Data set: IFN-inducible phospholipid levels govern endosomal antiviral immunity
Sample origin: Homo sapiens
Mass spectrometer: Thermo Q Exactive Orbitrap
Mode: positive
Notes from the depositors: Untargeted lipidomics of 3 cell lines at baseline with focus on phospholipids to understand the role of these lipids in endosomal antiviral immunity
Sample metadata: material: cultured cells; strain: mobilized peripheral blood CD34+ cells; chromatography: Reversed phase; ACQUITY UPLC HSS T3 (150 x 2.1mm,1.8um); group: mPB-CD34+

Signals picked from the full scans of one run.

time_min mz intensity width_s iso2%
0.93 717.0602 1.2e6 3 42
0.93 709.0722 1.2e6 3 -
0.93 444.0563 1.2e6 3 -
0.93 130.0499 1.2e6 5 -
0.93 448.0503 9.0e5 3 -
0.93 391.0529 6.6e5 3 -
0.93 499.0564 6.5e5 3 -
0.93 393.0499 6.4e5 3 -
0.93 170.1540 5.8e5 23 -
0.93 1194.0895 4.9e5 3 -
0.93 501.0534 4.7e5 3 -
0.93 442.0592 4.7e5 3 -
0.93 497.0594 4.7e5 3 -
0.93 1192.0925 3.9e5 3 -
0.93 450.0474 3.2e5 3 -
0.93 395.0471 3.1e5 3 -
0.93 1198.0841 2.9e5 3 -
0.93 707.0752 2.6e5 3 -
0.93 553.0582 2.5e5 3 -
0.93 503.0505 2.3e5 3 -
0.93 551.0615 1.9e5 3 -
0.93 721.0540 1.7e5 3 -
0.93 344.0414 1.7e5 3 -
0.93 1200.0807 1.6e5 3 -
0.93 495.0622 1.5e5 3 -
0.93 660.0628 1.5e5 3 -
0.93 658.0662 1.4e5 3 -
0.93 605.0617 1.4e5 3 -
0.93 550.0622 1.3e5 3 -
0.93 662.0600 1.2e5 3 -
0.93 1188.0986 1.2e5 3 -
0.93 339.0477 1.2e5 3 -
0.93 144.0655 1.2e5 4 -
0.95 239.1058 1.3e7 4 -
0.95 338.0500 2.4e6 3 -
0.95 340.0472 1.9e6 3 -
0.95 139.0502 1.3e6 4 -
0.95 336.0530 1.2e6 3 -
0.95 261.0878 9.8e5 3 -
0.95 342.0442 7.8e5 3 -
